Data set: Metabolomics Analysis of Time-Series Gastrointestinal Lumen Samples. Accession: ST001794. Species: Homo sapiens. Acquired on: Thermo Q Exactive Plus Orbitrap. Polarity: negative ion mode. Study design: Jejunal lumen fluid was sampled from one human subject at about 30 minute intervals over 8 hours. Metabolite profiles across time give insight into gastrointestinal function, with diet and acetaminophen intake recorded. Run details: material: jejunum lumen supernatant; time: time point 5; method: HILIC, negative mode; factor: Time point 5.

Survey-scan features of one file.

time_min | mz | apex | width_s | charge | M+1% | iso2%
7.69 | 73.028 | 3.4e5 | 13 | - | - | -
7.71 | 114.026 | 5.7e5 | 6 | - | - | -
7.71 | 125.023 | 6.4e5 | 3 | 1 | 9 | -
7.71 | 97.028 | 2.5e5 | 14 | - | - | -
7.71 | 150.047 | 1.1e5 | 14 | - | - | -
7.72 | 95.012 | 7.2e5 | 3 | - | - | -
7.72 | 91.002 | 6.4e5 | 3 | - | - | -
7.72 | 179.064 | 3.5e5 | 3 | - | - | -
7.73 | 72.991 | 1.2e5 | 7 | - | - | -
7.73 | 466.239 | 1.0e5 | 2 | - | - | -
7.73 | 286.176 | 1.0e5 | 3 | - | - | -
7.73 | 75.007 | 7.8e5 | 3 | - | - | -
7.73 | 142.997 | 1.9e5 | 2 | - | - | -
7.73 | 71.001 | 1.0e5 | 5 | - | - | -
7.73 | 71.010 | 9.1e4 | 2 | - | - | -
7.75 | 95.012 | 6.1e5 | 2 | 1 | 8 | -
7.75 | 72.991 | 9.9e4 | 4 | - | - | -
7.75 | 75.007 | 7.7e5 | 2 | - | - | -
7.75 | 125.023 | 5.3e5 | 2 | - | - | -
7.75 | 179.064 | 3.0e5 | 3 | - | - | -
7.76 | 75.007 | 7.6e5 | 2 | - | - | -
7.76 | 381.187 | 3.7e5 | 2 | 1 | 15 | -
7.76 | 201.123 | 3.4e5 | 2 | - | - | -
7.76 | 383.064 | 2.8e5 | 13 | - | - | -
7.76 | 205.034 | 1.2e5 | 2 | - | - | -
7.76 | 233.066 | 1.2e5 | 5 | - | - | -
7.76 | 259.045 | 1.1e5 | 3 | - | - | -
7.76 | 82.953 | 1.1e5 | 5 | - | - | -
7.76 | 231.134 | 9.5e4 | 2 | - | - | -
7.77 | 89.026 | 1.2e5 | 2 | - | - | -
7.78 | 91.002 | 5.9e5 | 3 | - | - | -
7.80 | 112.979 | 9.2e4 | 2 | - | - | -
7.83 | 112.979 | 1.5e5 | 2 | - | - | -
7.84 | 181.090 | 1.3e5 | 2 | - | - | -
7.85 | 452.921 | 7.6e5 | 11 | 1 | 5 | -
7.85 | 520.908 | 5.0e5 | 11 | 1 | 10 | -
7.85 | 75.007 | 4.6e5 | 28 | - | - | -
7.85 | 656.884 | 2.8e5 | 6 | - | - | -
7.85 | 724.871 | 2.3e5 | 6 | - | - | -
7.85 | 196.021 | 1.5e5 | 3 | - | - | -
7.85 | 792.858 | 1.5e5 | 2 | - | - | -
7.86 | 128.034 | 8.4e5 | 4 | 1 | 5 | -
7.86 | 84.989 | 1.2e5 | 5 | - | - | -
7.88 | 133.065 | 1.4e5 | 7 | - | - | -
7.88 | 187.107 | 1.2e5 | 8 | - | - | -
7.89 | 181.082 | 7.4e5 | 7 | - | - | -
7.89 | 113.007 | 2.7e5 | 6 | - | - | -
7.90 | 72.016 | 1.1e5 | 3 | - | - | -
7.90 | 73.028 | 2.8e5 | 1 | - | - | -
7.90 | 102.026 | 1.2e5 | 7 | - | - | -
7.92 | 87.007 | 6.2e5 | 9 | - | - | -
7.92 | 588.896 | 4.0e5 | 8 | - | - | -
7.92 | 306.200 | 3.9e5 | 4 | - | - | -
7.92 | 175.023 | 2.2e5 | 4 | - | - | -
7.92 | 310.113 | 1.9e5 | 3 | - | - | -
7.92 | 192.108 | 1.9e5 | 4 | - | - | -
7.92 | 244.129 | 1.5e5 | 3 | - | - | -
7.92 | 217.118 | 1.1e5 | 3 | - | - | -
7.92 | 299.098 | 1.0e5 | 2 | - | - | -
7.92 | 180.401 | 2.9e5 | 4 | - | - | -
7.92 | 181.743 | 2.7e5 | 4 | - | - | -
7.92 | 173.044 | 1.8e5 | 8 | - | - | -
7.92 | 304.184 | 1.4e5 | 2 | - | - | -
7.94 | 112.989 | 1.0e5 | 3 | - | - | -
7.96 | 124.120 | 5.0e5 | 8 | - | - | -
7.96 | 257.077 | 1.1e5 | 2 | - | - | -
7.98 | 259.129 | 9.7e4 | 3 | - | - | -
7.98 | 101.023 | 8.4e5 | 7 | - | - | -
7.98 | 132.866 | 9.0e4 | 1 | - | - | -
7.99 | 129.018 | 5.1e5 | 2 | - | - | -
7.99 | 131.033 | 3.4e5 | 3 | - | - | -
7.99 | 293.087 | 2.1e5 | 3 | 1 | 11 | -
7.99 | 259.006 | 1.4e5 | 7 | - | - | -
8.00 | 439.108 | 3.0e5 | 4 | 1 | 16 | -
8.00 | 379.087 | 1.8e5 | 6 | 1 | 15 | -
8.00 | 102.955 | 1.1e5 | 7 | - | - | -
8.00 | 271.103 | 1.0e5 | 4 | - | - | -
8.00 | 269.087 | 8.9e4 | 4 | - | - | -
8.01 | 335.061 | 4.3e5 | 4 | 1 | 12 | -
8.01 | 61.987 | 1.2e5 | 3 | - | - | -
8.01 | 111.007 | 9.1e4 | 4 | - | - | -
8.02 | 100.932 | 3.4e5 | 8 | - | - | -
8.02 | 209.065 | 1.8e5 | 9 | - | - | -
8.02 | 85.028 | 6.1e5 | 5 | - | - | -
8.02 | 116.927 | 1.8e5 | 3 | - | - | -
8.02 | 159.040 | 1.2e5 | 3 | - | - | -
8.02 | 285.106 | 1.1e5 | 2 | - | - | -
8.03 | 245.042 | 3.2e5 | 3 | 1 | 7 | 26
8.03 | 318.166 | 1.2e5 | 3 | - | - | -
8.03 | 193.023 | 9.5e4 | 17 | - | - | -
8.03 | 243.061 | 3.8e5 | 2 | 1 | 12 | -
8.04 | 259.129 | 2.7e5 | 2 | 1 | 13 | -
8.04 | 245.113 | 1.3e5 | 2 | - | - | -
8.05 | 215.066 | 2.6e5 | 3 | 1 | 9 | -
8.05 | 87.007 | 5.4e5 | 6 | - | - | -
8.05 | 185.092 | 1.6e5 | 2 | - | - | -
8.05 | 211.081 | 1.1e5 | 3 | - | - | -
8.06 | 61.987 | 1.6e5 | 3 | - | - | -
8.07 | 129.018 | 5.5e5 | 3 | - | - | -
8.07 | 161.044 | 7.4e5 | 8 | - | - | -
8.07 | 85.028 | 5.5e5 | 1 | 1 | 6 | -
8.07 | 132.866 | 2.8e5 | 9 | - | - | -
8.08 | 330.965 | 1.1e5 | 3 | - | - | -
8.09 | 129.018 | 8.0e5 | 2 | - | - | -
8.09 | 154.997 | 4.0e5 | 2 | - | - | -
8.09 | 243.050 | 3.4e5 | 2 | - | - | -
8.09 | 116.927 | 2.9e5 | 4 | - | - | -
8.09 | 262.978 | 2.6e5 | 3 | - | - | -
8.09 | 194.990 | 2.0e5 | 2 | - | - | -
8.09 | 369.006 | 1.8e5 | 2 | - | - | -
8.09 | 390.988 | 1.1e5 | 2 | - | - | -
8.09 | 295.102 | 9.5e4 | 2 | - | - | -
8.09 | 412.970 | 9.3e4 | 2 | - | - | -
8.09 | 240.996 | 9.3e4 | 3 | - | - | -
8.10 | 308.124 | 1.7e5 | 3 | 1 | 17 | -
8.11 | 113.023 | 5.1e5 | 3 | - | - | -
8.11 | 303.094 | 2.3e5 | 3 | 1 | 12 | -
8.12 | 274.140 | 2.1e5 | 3 | 1 | 11 | -
8.12 | 258.145 | 1.9e5 | 2 | 1 | 12 | -
8.12 | 171.040 | 1.0e5 | 3 | - | - | -
8.12 | 259.129 | 1.3e5 | 3 | - | - | -
8.13 | 256.093 | 1.1e5 | 2 | - | - | -
8.13 | 316.150 | 1.0e5 | 3 | - | - | -
8.13 | 295.066 | 7.4e5 | 6 | 1 | 11 | 3
8.14 | 363.054 | 9.6e4 | 4 | - | - | -
8.15 | 144.065 | 1.5e5 | 3 | - | - | -
8.16 | 217.118 | 3.8e5 | 5 | 1 | 11 | -
8.16 | 318.166 | 1.4e5 | 3 | 1 | 19 | -
8.16 | 288.156 | 1.3e5 | 3 | - | - | -
8.16 | 111.007 | 1.2e5 | 2 | - | - | -
8.17 | 99.007 | 1.8e5 | 14 | - | - | -
8.17 | 144.029 | 3.6e5 | 3 | - | - | -
8.18 | 119.033 | 5.7e5 | 4 | - | - | -
8.18 | 133.079 | 2.1e5 | 1 | - | - | -
8.18 | 111.007 | 1.7e5 | 1 | - | - | -
8.19 | 88.039 | 5.8e5 | 1 | - | - | -
8.19 | 130.061 | 2.8e5 | 2 | - | - | -
8.19 | 61.987 | 1.6e5 | 2 | - | - | -
8.19 | 288.035 | 1.2e5 | 2 | - | - | -
8.20 | 91.058 | 7.8e5 | 3 | 1 | 4 | -
8.20 | 133.079 | 3.7e5 | 2 | - | - | -
8.20 | 201.067 | 3.1e5 | 3 | 1 | 13 | -
8.20 | 198.048 | 2.8e5 | 3 | - | - | -
8.20 | 286.132 | 9.0e4 | 2 | - | - | -
8.20 | 244.129 | 3.5e5 | 3 | 1 | 10 | -
8.20 | 235.075 | 1.2e5 | 2 | - | - | -
8.20 | 251.076 | 1.2e5 | 7 | - | - | -
8.21 | 85.028 | 6.9e5 | 7 | - | - | -
8.21 | 261.061 | 6.3e5 | 8 | 1 | 14 | -
8.21 | 71.012 | 6.1e5 | 3 | - | - | -
8.21 | 160.060 | 4.9e5 | 3 | 1 | 8 | -
8.21 | 133.013 | 4.3e5 | 3 | 1 | 6 | -
8.21 | 111.007 | 3.2e5 | 5 | - | - | -
8.21 | 187.023 | 1.7e5 | 4 | - | - | -
8.21 | 346.161 | 1.6e5 | 3 | - | - | -
8.21 | 281.087 | 1.3e5 | 4 | - | - | -
8.21 | 65.013 | 1.3e5 | 25 | - | - | -
8.21 | 173.044 | 9.0e4 | 7 | - | - | -
8.22 | 307.066 | 8.8e5 | 5 | 1 | 13 | 3
8.22 | 259.045 | 8.2e5 | 4 | 1 | 10 | 1
8.22 | 101.023 | 7.8e5 | 9 | - | - | -
8.22 | 311.097 | 7.7e5 | 5 | 1 | 11 | 3
8.22 | 113.023 | 7.1e5 | 5 | - | - | -
8.22 | 377.084 | 4.8e5 | 4 | 1 | 12 | -
8.22 | 305.050 | 4.7e5 | 4 | 1 | 14 | 3
8.22 | 92.064 | 4.2e5 | 3 | - | - | -
8.22 | 99.007 | 3.6e5 | 4 | - | - | -
8.22 | 309.118 | 3.4e5 | 2 | 1 | 11 | -
8.22 | 116.927 | 3.3e5 | 6 | - | - | -
8.22 | 341.108 | 3.3e5 | 4 | 1 | 16 | -
8.22 | 387.113 | 3.3e5 | 3 | 1 | 11 | -
8.22 | 105.018 | 3.2e5 | 3 | - | - | -
8.22 | 142.997 | 3.1e5 | 4 | - | - | -
8.22 | 100.932 | 2.8e5 | 4 | - | - | -
8.22 | 263.076 | 2.7e5 | 4 | 1 | 11 | -
8.22 | 278.998 | 2.6e5 | 3 | - | - | -
8.22 | 205.034 | 2.4e5 | 5 | - | - | -
8.22 | 233.066 | 2.3e5 | 5 | 1 | 10 | -
8.22 | 133.049 | 2.2e5 | 5 | - | - | -
8.22 | 177.039 | 2.2e5 | 9 | - | - | -
8.22 | 258.145 | 2.1e5 | 2 | - | - | -
8.22 | 165.039 | 2.0e5 | 5 | - | - | -
8.22 | 293.087 | 1.9e5 | 5 | 1 | 13 | -
8.22 | 141.018 | 1.8e5 | 4 | - | - | -
8.22 | 130.049 | 1.8e5 | 3 | - | - | -
8.22 | 277.992 | 1.7e5 | 3 | - | - | -
8.22 | 281.113 | 1.5e5 | 2 | - | - | -
8.22 | 145.013 | 1.5e5 | 4 | - | - | -
8.22 | 357.103 | 1.4e5 | 5 | - | - | -
8.22 | 117.018 | 1.4e5 | 6 | - | - | -
8.22 | 172.956 | 1.3e5 | 4 | - | - | -
8.22 | 163.060 | 1.3e5 | 5 | - | - | -
8.22 | 315.167 | 1.3e5 | 3 | - | - | -
8.22 | 221.065 | 1.3e5 | 4 | - | - | -
8.22 | 103.002 | 1.3e5 | 5 | - | - | -
8.22 | 371.097 | 1.2e5 | 5 | - | - | -
8.22 | 140.985 | 1.2e5 | 3 | - | - | -
8.22 | 112.986 | 1.2e5 | 4 | - | - | -
8.22 | 330.166 | 1.2e5 | 3 | - | - | -
8.22 | 316.150 | 1.1e5 | 3 | - | - | -
8.22 | 169.013 | 1.1e5 | 5 | - | - | -
8.22 | 279.071 | 1.0e5 | 5 | - | - | -
8.22 | 204.086 | 9.9e4 | 4 | - | - | -
8.23 | 131.033 | 2.7e5 | 9 | - | - | -
8.23 | 335.074 | 2.3e5 | 3 | 1 | 12 | -
8.23 | 61.987 | 2.3e5 | 5 | - | - | -
8.23 | 154.997 | 1.8e5 | 4 | - | - | -
8.23 | 175.023 | 1.7e5 | 6 | - | - | -
8.23 | 159.028 | 1.4e5 | 11 | - | - | -
8.23 | 83.012 | 1.2e5 | 5 | - | - | -
8.23 | 232.082 | 1.1e5 | 2 | - | - | -
8.24 | 347.074 | 5.2e5 | 5 | 1 | 10 | 28
8.24 | 189.039 | 2.0e5 | 5 | 1 | 6 | -
8.24 | 269.087 | 1.3e5 | 5 | - | - | -
8.24 | 274.140 | 1.2e5 | 3 | - | - | -
8.24 | 231.027 | 1.1e5 | 14 | - | - | -
8.24 | 230.114 | 6.2e5 | 3 | 1 | 11 | -
8.24 | 226.995 | 5.1e5 | 25 | 1 | 8 | 34
8.24 | 359.118 | 4.0e5 | 3 | 1 | 13 | -
8.24 | 331.043 | 2.0e5 | 6 | 1 | 13 | 26
8.25 | 71.012 | 5.4e5 | 7 | - | - | -
8.25 | 349.089 | 5.1e5 | 3 | 1 | 13 | 33
8.25 | 313.113 | 2.8e5 | 3 | 1 | 12 | -
8.26 | 85.028 | 4.2e5 | 4 | - | - | -
8.27 | 267.145 | 1.1e5 | 3 | - | - | -
8.28 | 365.069 | 3.2e5 | 3 | 1 | 12 | -
8.28 | 245.113 | 2.8e5 | 3 | 1 | 13 | -
8.28 | 373.172 | 1.2e5 | 3 | 1 | 20 | -
8.29 | 242.077 | 2.4e5 | 3 | 1 | 12 | -
8.29 | 279.098 | 9.2e4 | 2 | - | - | -
8.29 | 159.076 | 1.5e5 | 3 | - | - | -
8.30 | 331.161 | 2.0e5 | 3 | 1 | 16 | -
8.31 | 131.033 | 2.1e5 | 28 | - | - | -
8.31 | 304.078 | 1.3e5 | 2 | - | - | -
8.32 | 239.076 | 7.5e5 | 3 | 1 | 10 | 3
8.32 | 431.104 | 1.2e5 | 2 | - | - | -
8.32 | 302.072 | 1.0e5 | 3 | - | - | -
8.32 | 353.070 | 9.9e4 | 3 | 1 | 7 | -
8.33 | 129.018 | 5.5e5 | 3 | - | - | -
8.33 | 345.103 | 9.9e4 | 3 | - | - | -
8.34 | 132.866 | 2.8e5 | 25 | - | - | -
8.34 | 247.045 | 2.4e5 | 3 | 1 | 12 | -
8.34 | 110.984 | 1.2e5 | 7 | - | - | -
8.34 | 78.957 | 1.1e5 | 7 | - | - | -
8.34 | 105.018 | 5.4e5 | 2 | - | - | -
8.34 | 423.113 | 1.1e5 | 4 | 1 | 18 | -
8.35 | 116.927 | 2.3e5 | 2 | - | - | -
8.35 | 274.140 | 1.3e5 | 3 | - | - | -
8.35 | 134.863 | 2.0e5 | 34 | - | - | -
8.35 | 395.156 | 1.5e5 | 2 | 1 | 17 | -
8.35 | 111.007 | 1.4e5 | 4 | - | - | -
8.36 | 215.102 | 3.0e5 | 3 | 1 | 9 | -
8.36 | 244.129 | 2.2e5 | 3 | 1 | 9 | -
8.37 | 105.018 | 7.0e5 | 2 | - | - | -
8.37 | 173.092 | 9.1e4 | 3 | - | - | -
8.37 | 161.044 | 6.6e5 | 3 | - | - | -
8.38 | 304.033 | 7.7e5 | 2 | 1 | 9 | -
8.38 | 101.023 | 5.1e5 | 6 | - | - | -
8.38 | 133.013 | 3.6e5 | 3 | - | - | -
8.38 | 295.066 | 3.5e5 | 2 | 1 | 12 | -
8.38 | 159.076 | 2.4e5 | 3 | - | - | -
8.38 | 116.927 | 2.2e5 | 4 | - | - | -
8.38 | 373.172 | 1.1e5 | 3 | 1 | 9 | -
8.38 | 298.113 | 1.0e5 | 4 | - | - | -
8.39 | 232.930 | 5.9e5 | 25 | 1 | 21 | -
8.39 | 186.037 | 2.1e5 | 4 | 1 | 5 | -
8.39 | 379.161 | 1.9e5 | 3 | 1 | 17 | -
8.39 | 138.969 | 1.7e5 | 2 | - | - | -
8.39 | 264.122 | 1.7e5 | 4 | - | - | -
8.39 | 111.007 | 1.5e5 | 2 | - | - | -
8.39 | 258.978 | 1.5e5 | 4 | - | - | -
8.39 | 143.950 | 1.3e5 | 25 | - | - | -
8.39 | 435.187 | 1.0e5 | 4 | - | - | -
8.39 | 345.177 | 9.9e4 | 4 | - | - | -
8.39 | 300.129 | 9.6e4 | 4 | - | - | -
8.40 | 264.009 | 2.3e5 | 3 | 1 | 13 | -
8.40 | 188.940 | 2.0e5 | 25 | - | - | -
8.40 | 303.145 | 1.8e5 | 4 | - | - | -
8.40 | 157.930 | 1.2e5 | 25 | - | - | -
8.40 | 74.023 | 1.0e5 | 4 | - | - | -
8.40 | 269.153 | 1.8e5 | 3 | - | - | -
8.40 | 124.084 | 1.8e5 | 3 | 1 | 14 | -
8.40 | 305.160 | 1.5e5 | 4 | 1 | 16 | -
8.40 | 75.029 | 1.4e5 | 4 | - | - | -
8.40 | 248.040 | 1.2e5 | 3 | - | - | -
8.40 | 185.946 | 9.4e4 | 17 | - | - | -
8.41 | 129.018 | 6.1e5 | 12 | - | - | -
8.41 | 191.068 | 3.6e5 | 5 | 1 | 6 | -
8.41 | 122.074 | 2.2e5 | 4 | - | - | -
8.41 | 111.007 | 1.5e5 | 3 | - | - | -
8.41 | 182.056 | 1.3e5 | 2 | - | - | -
8.42 | 187.087 | 4.2e5 | 2 | 1 | 6 | -
8.42 | 245.113 | 3.3e5 | 3 | 1 | 14 | -
8.42 | 61.987 | 1.2e5 | 8 | - | - | -
8.42 | 267.098 | 1.1e5 | 3 | - | - | -
8.43 | 351.092 | 2.1e5 | 3 | 1 | 14 | -
8.44 | 231.098 | 6.8e5 | 3 | 1 | 11 | -
8.44 | 331.161 | 2.2e5 | 3 | 1 | 12 | -
8.44 | 315.166 | 1.6e5 | 3 | - | - | -
8.44 | 230.114 | 9.5e4 | 3 | - | - | -
8.44 | 171.028 | 9.3e4 | 7 | - | - | -
8.45 | 219.050 | 3.4e5 | 3 | 1 | 9 | -
8.46 | 159.076 | 6.7e5 | 3 | 1 | 6 | -
8.46 | 112.984 | 6.5e5 | 8 | - | - | -
8.47 | 149.044 | 6.7e5 | 7 | - | - | -
8.47 | 321.082 | 2.7e5 | 3 | 1 | 16 | -
8.47 | 372.187 | 1.4e5 | 3 | 1 | 15 | -
8.47 | 111.007 | 1.3e5 | 3 | - | - | -
8.47 | 301.151 | 2.4e5 | 3 | 1 | 11 | -
8.47 | 365.035 | 1.0e5 | 5 | 1 | 18 | -
8.48 | 161.044 | 7.0e5 | 7 | - | - | -
8.48 | 203.102 | 5.4e5 | 3 | 1 | 9 | -
8.48 | 304.150 | 1.2e5 | 3 | - | - | -
8.48 | 302.135 | 1.0e5 | 4 | - | - | -
8.49 | 457.116 | 1.2e5 | 3 | 1 | 20 | -
8.50 | 389.129 | 8.7e5 | 3 | 1 | 15 | 4
8.50 | 379.100 | 8.4e5 | 3 | 1 | 16 | 32
8.50 | 449.150 | 2.5e5 | 3 | 1 | 14 | -
8.50 | 115.002 | 2.1e5 | 2 | - | - | -
8.50 | 346.161 | 1.1e5 | 4 | 1 | 13 | -
8.50 | 359.118 | 4.3e5 | 3 | 1 | 11 | -
8.50 | 171.076 | 2.5e5 | 3 | 1 | 8 | -
8.50 | 493.176 | 9.5e4 | 3 | - | - | -
8.51 | 149.044 | 8.7e5 | 6 | 1 | 6 | -
8.51 | 313.113 | 7.2e5 | 3 | 1 | 12 | 3
8.51 | 349.089 | 5.9e5 | 3 | 1 | 11 | 30
8.51 | 101.023 | 4.9e5 | 4 | - | - | -
8.51 | 134.016 | 2.5e5 | 2 | - | - | -
8.51 | 419.139 | 1.9e5 | 3 | 1 | 13 | -
8.51 | 290.087 | 1.9e5 | 12 | - | - | -
8.52 | 224.076 | 5.7e5 | 3 | 1 | 10 | -
8.53 | 409.095 | 9.3e4 | 4 | - | - | -
8.54 | 161.044 | 6.4e5 | 6 | - | - | -
8.54 | 112.984 | 5.8e5 | 4 | - | - | -
8.54 | 207.050 | 3.2e5 | 114 | - | - | -
8.55 | 244.129 | 1.1e5 | 2 | - | - | -
8.55 | 433.119 | 9.1e4 | 3 | - | - | -
8.56 | 426.124 | 1.7e5 | 3 | - | - | -
8.56 | 436.030 | 1.2e5 | 5 | 1 | 26 | -
8.56 | 96.778 | 8.2e5 | 2 | - | - | -
8.56 | 521.171 | 6.9e5 | 3 | 1 | 17 | -
8.56 | 491.160 | 6.8e5 | 3 | 1 | 23 | -
8.56 | 477.147 | 4.3e5 | 3 | 1 | 20 | -
8.56 | 96.780 | 4.2e5 | 2 | - | - | -
8.56 | 129.018 | 4.1e5 | 6 | - | - | -
8.56 | 404.103 | 3.6e5 | 4 | 1 | 20 | -
8.56 | 100.932 | 3.4e5 | 4 | - | - | -
8.56 | 85.277 | 3.2e5 | 2 | - | - | -
8.56 | 209.029 | 2.5e5 | 9 | - | - | -
8.56 | 415.108 | 2.3e5 | 3 | - | - | -
8.56 | 549.165 | 2.1e5 | 3 | 1 | 18 | -
8.56 | 489.145 | 1.9e5 | 5 | 1 | 17 | -
8.56 | 85.278 | 1.8e5 | 2 | - | - | -
8.56 | 97.029 | 1.2e5 | 2 | - | - | -
8.56 | 75.914 | 1.2e5 | 3 | - | - | -
8.57 | 535.151 | 4.9e5 | 3 | 1 | 14 | -
8.57 | 505.140 | 3.5e5 | 3 | 1 | 15 | -
8.57 | 229.936 | 3.4e5 | 25 | - | - | -
8.57 | 133.007 | 2.2e5 | 3 | - | - | -
8.57 | 163.023 | 2.0e5 | 27 | - | - | -
8.57 | 296.069 | 1.8e5 | 9 | - | - | -
8.57 | 729.229 | 1.8e5 | 3 | 1 | 34 | -
8.57 | 233.929 | 1.7e5 | 25 | - | - | -
8.57 | 115.919 | 1.1e5 | 4 | - | - | -
8.58 | 519.154 | 1.7e5 | 4 | 1 | 15 | -
8.58 | 231.097 | 1.1e5 | 2 | - | - | -
8.58 | 637.181 | 1.5e5 | 4 | 1 | 23 | -
8.58 | 497.111 | 9.0e4 | 6 | - | - | -
8.59 | 455.101 | 4.4e5 | 7 | - | - | -
8.59 | 135.028 | 3.8e5 | 4 | - | - | -
8.60 | 243.097 | 1.0e5 | 3 | - | - | -
8.61 | 225.060 | 6.7e5 | 3 | 1 | 8 | -
8.61 | 133.007 | 2.2e5 | 5 | - | - | -
8.61 | 313.113 | 1.5e5 | 4 | - | - | -
8.61 | 295.102 | 1.0e5 | 2 | - | - | -
8.62 | 261.061 | 5.4e5 | 5 | - | - | -
8.62 | 133.042 | 2.6e5 | 2 | - | - | -
8.63 | 112.984 | 4.6e5 | 6 | - | - | -
8.63 | 487.108 | 1.8e5 | 6 | 1 | 24 | -
8.63 | 227.936 | 5.1e5 | 6 | - | - | -
8.63 | 133.007 | 3.1e5 | 5 | - | - | -
8.63 | 113.023 | 3.9e5 | 3 | - | - | -
8.63 | 273.941 | 1.2e5 | 7 | - | - | -
8.63 | 183.945 | 9.2e4 | 6 | - | - | -
8.64 | 161.044 | 6.9e5 | 1 | - | - | -
8.64 | 105.018 | 3.1e5 | 2 | - | - | -
8.65 | 343.123 | 1.0e5 | 3 | - | - | -
8.66 | 113.023 | 3.9e5 | 4 | 1 | 6 | -
8.66 | 161.044 | 8.5e5 | 4 | - | - | -
8.66 | 353.071 | 3.8e5 | 3 | 1 | 12 | -
8.67 | 331.947 | 9.6e4 | 6 | - | - | -
8.68 | 172.087 | 1.2e5 | 4 | - | - | -
8.69 | 112.984 | 3.4e5 | 2 | - | - | -
8.69 | 145.060 | 3.3e5 | 2 | - | - | -
8.69 | 75.007 | 2.0e5 | 6 | - | - | -
8.69 | 587.158 | 1.3e5 | 2 | - | - | -
8.69 | 132.591 | 8.9e4 | 6 | - | - | -
8.70 | 133.041 | 4.1e5 | 5 | - | - | -
8.70 | 310.115 | 9.3e4 | 3 | - | - | -
8.70 | 149.085 | 2.5e5 | 1 | - | - | -
